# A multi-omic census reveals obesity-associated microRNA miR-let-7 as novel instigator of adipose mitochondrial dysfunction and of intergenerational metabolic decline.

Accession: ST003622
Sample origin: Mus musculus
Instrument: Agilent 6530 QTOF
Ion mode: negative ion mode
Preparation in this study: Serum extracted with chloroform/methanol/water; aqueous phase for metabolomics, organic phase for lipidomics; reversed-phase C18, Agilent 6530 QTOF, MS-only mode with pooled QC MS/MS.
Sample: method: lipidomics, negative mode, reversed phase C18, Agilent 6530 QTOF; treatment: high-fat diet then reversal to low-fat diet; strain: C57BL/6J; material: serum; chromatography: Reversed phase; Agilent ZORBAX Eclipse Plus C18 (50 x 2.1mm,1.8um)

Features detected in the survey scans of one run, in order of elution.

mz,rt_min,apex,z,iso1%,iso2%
609.995,13.41,1.5e3,-,-,-
512.352,13.41,1.3e3,-,-,-
101.017,13.42,1.9e3,-,-,-
958.976,13.42,1.8e3,-,-,-
359.184,13.42,1.4e3,-,-,-
465.014,13.42,1.2e3,-,-,-
384.174,13.42,1.1e3,-,-,-
361.124,13.42,1.1e3,-,-,-
381.164,13.42,1.1e3,-,-,-
283.032,13.42,3.1e3,-,-,-
221.001,13.42,1.3e3,-,-,-
447.022,13.43,3.2e3,-,-,-
724.996,13.43,1.5e3,-,-,-
146.967,13.44,1.6e3,-,-,-
299.142,13.44,1.1e3,-,-,-
745.039,13.45,1.6e3,-,-,-
241.093,13.45,1.4e3,-,-,-
174.001,13.45,1.4e3,-,-,-
486.994,13.45,1.3e3,-,-,-
633.302,13.45,1.1e3,-,-,-
520.956,13.46,2.1e3,-,-,-
233.030,13.46,2.1e3,-,-,-
352.213,13.46,1.9e3,-,-,-
814.995,13.46,1.5e3,-,-,-
200.972,13.46,1.2e3,-,-,-
308.002,13.46,1.8e3,-,-,-
650.994,13.46,1.6e3,-,-,-
142.114,13.46,1.2e3,-,-,-
139.009,13.47,1.3e3,-,-,-
529.005,13.48,2.6e3,-,-,-
711.017,13.48,1.2e3,-,-,-
155.078,13.48,1.1e3,-,-,-
851.005,13.49,1.2e3,-,-,-
447.014,13.50,3.1e3,-,-,-
691.999,13.51,1.6e3,-,-,-
422.993,13.51,1.3e3,-,-,-
99.006,13.51,1.1e3,-,-,-
401.129,13.51,1.1e3,-,-,-
289.014,13.51,1.4e3,-,-,-
422.133,13.51,1.4e3,-,-,-
997.010,13.51,1.3e3,-,-,-
1201.023,13.51,1.2e3,-,-,-
225.024,13.53,2.3e3,-,-,-
307.031,13.54,2.3e3,-,-,-
181.069,13.54,1.3e3,-,-,-
221.004,13.55,1.4e3,-,-,-
370.007,13.55,1.4e3,-,-,-
142.117,13.55,1.3e3,-,-,-
146.973,13.55,1.2e3,-,-,-
283.036,13.56,2.9e3,-,-,-
253.032,13.56,2.3e3,-,-,-
100.996,13.56,2.2e3,-,-,-
198.041,13.56,1.3e3,-,-,-
367.026,13.56,1.2e3,-,-,-
449.017,13.56,1.2e3,-,-,-
486.993,13.56,1.2e3,-,-,-
352.211,13.56,1.5e3,-,-,-
363.139,13.56,1.4e3,-,-,-
209.004,13.57,1.3e3,-,-,-
687.002,13.58,1.9e3,-,-,-
806.998,13.58,1.5e3,-,-,-
270.091,13.58,1.5e3,-,-,-
857.006,13.58,1.4e3,-,-,-
203.102,13.58,1.3e3,-,-,-
283.030,13.60,3.1e3,-,-,-
404.992,13.61,1.1e3,-,-,-
775.004,13.61,2.0e3,-,-,-
958.984,13.61,1.3e3,-,-,-
531.014,13.61,1.3e3,-,-,-
382.133,13.62,1.7e3,-,-,-
337.234,13.62,1.3e3,-,-,-
423.125,13.62,1.1e3,-,-,-
311.168,13.63,1.8e3,-,-,-
520.908,13.63,1.5e3,-,-,-
353.210,13.63,1.1e3,-,-,-
359.189,13.63,1.1e3,-,-,-
265.145,13.64,1.5e3,-,-,-
195.082,13.64,1.3e3,-,-,-
1094.988,13.64,1.2e3,-,-,-
159.076,13.65,3.0e3,-,-,-
308.000,13.65,2.0e3,-,-,-
212.099,13.65,1.6e3,-,-,-
169.063,13.66,1.4e3,-,-,-
446.198,13.66,1.3e3,-,-,-
733.002,13.66,1.3e3,-,-,-
447.016,13.66,3.1e3,-,-,-
282.251,13.66,1.5e3,-,-,-
155.000,13.67,2.3e3,-,-,-
523.000,13.67,2.3e3,-,-,-
774.997,13.67,1.9e3,-,-,-
337.229,13.67,1.2e3,-,-,-
978.989,13.67,1.1e3,-,-,-
283.033,13.68,3.2e3,-,-,-
179.062,13.68,1.4e3,-,-,-
875.012,13.68,1.2e3,-,-,-
239.001,13.68,1.1e3,-,-,-
155.029,13.69,1.5e3,-,-,-
322.989,13.69,1.3e3,-,-,-
711.019,13.69,1.2e3,-,-,-
435.169,13.69,1.1e3,-,-,-
226.979,13.70,1.7e3,-,-,-
422.130,13.70,1.4e3,-,-,-
793.014,13.70,1.3e3,-,-,-
170.006,13.70,1.2e3,-,-,-
286.182,13.70,1.1e3,-,-,-
551.217,13.71,2.6e3,-,-,-
100.999,13.71,2.5e3,-,-,-
958.975,13.71,1.7e3,-,-,-
289.021,13.71,1.4e3,-,-,-
745.033,13.71,1.9e3,-,-,-
422.990,13.71,1.1e3,-,-,-
301.011,13.71,1.1e3,-,-,-
529.007,13.72,2.5e3,1,34,-
146.970,13.72,1.4e3,-,-,-
363.985,13.72,1.3e3,-,-,-
449.024,13.73,1.4e3,-,-,-
547.016,13.74,1.2e3,-,-,-
373.197,13.74,1.2e3,-,-,-
938.997,13.75,1.2e3,-,-,-
309.174,13.75,1.4e3,-,-,-
478.993,13.75,1.3e3,-,-,-
202.031,13.75,1.1e3,-,-,-
374.996,13.76,1.2e3,-,-,-
856.003,13.76,1.1e3,-,-,-
283.035,13.77,2.6e3,-,-,-
101.002,13.77,2.3e3,-,-,-
531.016,13.77,1.2e3,-,-,-
241.094,13.78,1.7e3,-,-,-
465.015,13.78,1.3e3,-,-,-
221.001,13.78,1.3e3,-,-,-
367.030,13.78,1.2e3,-,-,-
384.175,13.78,1.2e3,-,-,-
161.043,13.78,1.2e3,-,-,-
198.044,13.78,1.1e3,-,-,-
291.200,13.79,2.9e3,-,-,-
531.010,13.79,1.4e3,-,-,-
827.031,13.79,1.1e3,-,-,-
337.232,13.80,1.4e3,-,-,-
217.121,13.80,1.4e3,-,-,-
1012.991,13.80,1.3e3,-,-,-
447.013,13.80,3.2e3,-,-,-
560.992,13.81,1.2e3,-,-,-
261.132,13.81,1.2e3,-,-,-
422.993,13.81,1.1e3,-,-,-
814.996,13.82,1.5e3,-,-,-
169.062,13.82,1.3e3,-,-,-
921.031,13.83,1.7e3,-,-,-
370.011,13.83,1.2e3,-,-,-
994.976,13.83,1.1e3,-,-,-
289.022,13.84,1.3e3,-,-,-
882.026,13.84,1.1e3,-,-,-
888.999,13.85,1.2e3,-,-,-
1038.020,13.85,1.1e3,-,-,-
101.017,13.85,1.8e3,-,-,-
527.992,13.85,1.3e3,-,-,-
512.351,13.86,1.2e3,-,-,-
448.034,13.86,1.2e3,-,-,-
1024.025,13.86,1.1e3,-,-,-
520.908,13.87,2.1e3,-,-,-
792.858,13.87,1.9e3,-,-,-
203.101,13.87,1.8e3,-,-,-
384.935,13.87,1.5e3,-,-,-
142.115,13.87,1.4e3,-,-,-
692.003,13.87,1.3e3,-,-,-
1064.809,13.87,1.1e3,-,-,-
928.831,13.87,1.1e3,-,-,-
179.059,13.88,1.3e3,-,-,-
793.014,13.88,1.2e3,-,-,-
1176.988,13.88,1.1e3,-,-,-
307.998,13.89,2.1e3,-,-,-
777.011,13.89,1.4e3,-,-,-
774.002,13.89,1.3e3,-,-,-
219.006,13.89,1.1e3,-,-,-
159.076,13.90,2.8e3,-,-,-
693.005,13.90,2.4e3,-,-,-
238.999,13.90,1.2e3,-,-,-
383.013,13.90,1.1e3,-,-,-
520.964,13.90,2.0e3,-,-,-
271.085,13.90,1.8e3,-,-,-
261.135,13.90,1.2e3,-,-,-
551.218,13.91,2.8e3,-,-,-
198.974,13.91,2.4e3,-,-,-
486.991,13.91,1.7e3,-,-,-
181.069,13.92,1.2e3,-,-,-
169.021,13.92,1.1e3,-,-,-
464.135,13.93,1.9e3,-,-,-
775.016,13.93,1.6e3,-,-,-
179.062,13.93,1.3e3,-,-,-
384.937,13.93,1.1e3,-,-,-
116.928,13.93,1.1e3,-,-,-
520.953,13.94,1.9e3,-,-,-
226.982,13.94,1.8e3,-,-,-
613.013,13.94,1.7e3,-,-,-
404.994,13.94,1.1e3,-,-,-
289.015,13.95,1.4e3,-,-,-
146.970,13.95,1.4e3,-,-,-
827.026,13.95,1.3e3,-,-,-
239.001,13.95,1.3e3,-,-,-
401.130,13.95,1.2e3,-,-,-
359.186,13.95,1.2e3,-,-,-
